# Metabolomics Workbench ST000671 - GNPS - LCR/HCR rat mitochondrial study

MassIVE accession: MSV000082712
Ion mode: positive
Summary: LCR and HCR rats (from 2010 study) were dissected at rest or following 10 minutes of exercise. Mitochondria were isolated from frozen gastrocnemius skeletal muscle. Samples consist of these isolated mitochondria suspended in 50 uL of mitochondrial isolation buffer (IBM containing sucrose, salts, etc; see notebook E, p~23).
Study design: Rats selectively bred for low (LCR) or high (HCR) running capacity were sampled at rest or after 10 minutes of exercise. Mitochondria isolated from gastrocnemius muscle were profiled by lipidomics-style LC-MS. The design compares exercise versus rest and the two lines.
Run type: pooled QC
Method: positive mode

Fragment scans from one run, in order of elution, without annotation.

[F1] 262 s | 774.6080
184.0730	304
185.0762	11
633.4974	13
633.5176	18
740.5292	22
756.5529	999
757.5856	12

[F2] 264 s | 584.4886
89.0632	36
133.0896	66
315.1833	230
427.2960	158
441.3261	355
567.4622	386
584.4922	999

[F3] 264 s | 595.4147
113.1285	53
121.0664	68
191.0984	51
458.0158	79
595.4163	999

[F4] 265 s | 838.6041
184.0728	692
341.3061	35
655.4850	46
679.4933	128
691.3829	39
697.5023	122
750.4674	107
752.4865	32
779.4636	37
779.4942	41
792.5184	58
802.5230	75
804.5537	334
820.5391	999
821.5428	33

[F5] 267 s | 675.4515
123.1145	17
131.0689	11
184.0766	27
247.2419	16
277.2177	35
303.3012	13
321.3133	103
321.3309	33
338.3421	999
338.3741	15
610.9047	25
615.2609	19
666.9367	19
675.4553	925

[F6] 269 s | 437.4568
83.0825	72
100.1131	999
150.0366	48
375.2831	286
377.2941	38

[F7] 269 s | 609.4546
57.0719	69
121.0718	22
133.0872	298
239.0974	31
357.1713	153
544.8710	236
549.2628	474
549.2930	142
600.9384	347
609.4621	999

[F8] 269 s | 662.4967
87.0494	8
121.0629	15
131.0737	33
133.0643	28
133.0889	14
135.0789	7
161.0901	8
184.0806	29
211.1221	13
221.1174	32
241.1409	57
245.1909	9
261.2177	34
277.2179	8
289.2179	36
309.1634	21
309.2006	21
315.1832	22
421.2165	19
421.2293	52
525.2180	28
533.3441	156
641.4388	15
645.4777	290
662.5001	999

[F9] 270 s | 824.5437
184.0732	72
185.0758	6
341.3037	16
466.3195	5
625.4901	8
647.5207	12
665.5140	181
683.5233	37
722.4535	10
748.5023	11
765.4522	6
788.5332	37
805.5681	13
806.5591	322
821.9606	7
824.5555	999

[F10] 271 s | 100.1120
53.0456	60
55.0576	999
55.0784	33
81.0714	10
83.0876	807
100.1148	836

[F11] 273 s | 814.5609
86.0968	5
184.0725	160
297.1767	7
341.3075	11
395.3186	21
482.3072	6
594.3773	19
645.4351	7
655.5010	35
673.5152	9
726.4602	5
726.4886	8
778.5115	5
780.5421	39
780.5641	43
796.5455	194
797.4933	5
797.5332	11
814.5516	999

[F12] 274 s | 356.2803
57.0742	70
89.0639	29
121.0671	102
165.0968	358
227.1328	999
283.1803	260
339.2458	171
339.3484	256
339.3563	285
356.2775	939

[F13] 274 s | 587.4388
133.0858	75
570.3956	259
578.9286	261
578.9388	104
587.4321	999

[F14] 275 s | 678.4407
177.1136	39
277.2137	81
678.4395	999

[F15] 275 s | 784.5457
87.0452	19
113.1405	10
133.0882	16
184.0745	80
277.2184	30
335.2231	25
341.3091	42
388.2644	9
464.3231	10
607.4828	139
609.4813	22
625.4780	124
750.5034	37
766.4905	223
784.5468	999

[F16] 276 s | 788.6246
133.0841	15
184.0733	71
277.2254	30
313.2314	13
319.2641	10
337.2751	123
401.2180	15
445.3975	6
445.4124	8
491.2909	29
599.4969	14
603.3823	9
603.4055	66
647.4976	193
659.4445	34
659.4734	19
770.4613	5
770.5269	16
770.5756	23
771.5410	78
771.5839	44
771.6064	8
788.6272	999

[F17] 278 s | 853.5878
119.0468	88
133.0875	333
184.0709	537
233.1911	164
259.2059	130
277.2162	134
304.2358	281
322.2527	145
498.3381	90
559.3746	143
586.4036	98
688.4722	106
793.5386	454
794.4792	227
835.5170	999
835.5469	97
835.5732	640

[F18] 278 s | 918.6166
184.0721	8
233.1916	20
613.8798	9
641.5507	14
752.4972	10
778.9884	10
794.5408	5
810.5564	21
854.5787	16
858.4222	11
858.4574	16
858.5184	44
859.4812	22
860.5263	5
901.5207	17
901.5588	6
901.6266	6
918.6115	999

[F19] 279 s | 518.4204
100.1161	127
123.1163	23
518.4150	999

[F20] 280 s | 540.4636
121.0630	62
165.0816	48
165.0900	32
271.1565	278
397.2970	711
523.4363	616
540.4576	999

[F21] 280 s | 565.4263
89.0605	47
509.1727	112
509.2062	56
548.3873	58
556.9362	294
565.4285	999

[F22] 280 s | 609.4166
609.3275	35
609.3519	104
609.4123	999
609.4503	69

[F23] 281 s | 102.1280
60.0478	194
60.0841	168
74.0962	10
102.1297	999

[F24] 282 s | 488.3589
89.0613	11
121.0655	64
133.0847	27
147.0812	14
165.0960	37
177.1142	31
233.1937	26
271.1527	29
277.2180	113
321.2369	31
359.2066	308
471.3288	582
488.3579	999

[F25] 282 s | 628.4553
57.0737	8
119.0508	26
227.1255	24
237.1188	33
238.1555	25
273.1832	62
293.1267	36
405.2770	75
477.3499	47
481.3022	47
593.4159	134
620.4354	40
628.4593	999

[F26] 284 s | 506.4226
88.1122	541
100.1078	77
123.1127	314
124.1172	43
367.3435	74
432.3720	160
433.3899	695
506.4241	999

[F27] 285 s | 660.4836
261.1834	103
271.1555	105
383.2846	250
531.3362	65
643.4493	216
643.4678	126
660.4785	999

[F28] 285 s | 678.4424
277.2186	27
629.3833	20
661.4216	21
661.4369	63
678.4402	999

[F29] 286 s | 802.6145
184.0729	489
365.1795	82
561.4316	136
603.4430	35
643.4744	146
643.5120	37
643.5393	164
661.4659	185
713.4094	115
741.4415	157
743.4059	39
755.4358	79
756.4442	297
756.4758	79
766.5128	80
768.5226	80
768.5637	120
784.4708	161
784.5136	161
784.5642	999
784.6080	282

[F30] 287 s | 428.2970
73.0313	74
88.1133	163
100.1135	520
102.1338	350
247.8947	273
271.1470	999
383.2959	339

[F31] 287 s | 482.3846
100.1139	246
121.0627	51
209.1191	44
241.1452	334
482.3806	999

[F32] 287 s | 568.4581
101.0610	93
277.2163	27
327.1834	204
568.4559	999

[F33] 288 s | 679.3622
309.1895	999

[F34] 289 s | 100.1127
53.0435	29
55.0566	999
58.0652	29
83.0871	697
100.1137	759

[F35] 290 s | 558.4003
57.0762	34
88.1112	14
103.0450	45
121.0661	66
465.7996	32
558.4039	999

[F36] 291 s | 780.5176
184.0727	606
266.2868	199
364.2504	388
383.2594	159
399.2642	162
541.4118	94
639.4863	616
744.5161	443
746.5192	999
762.4966	280
762.5309	449

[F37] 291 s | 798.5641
100.1112	6
149.0252	16
175.0948	6
184.0731	126
341.3040	9
391.2826	60
621.4744	12
639.4738	6
657.5181	9
764.5193	14
780.5572	281
798.5549	999

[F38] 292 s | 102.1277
58.0671	10
60.0479	169
60.0840	159
102.1297	999

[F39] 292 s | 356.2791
57.0739	130
121.0674	380
165.0892	55
227.1303	999
253.1370	206
339.2520	239

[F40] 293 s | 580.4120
121.0669	15
165.0951	12
277.2168	10
459.7721	13
580.4119	999
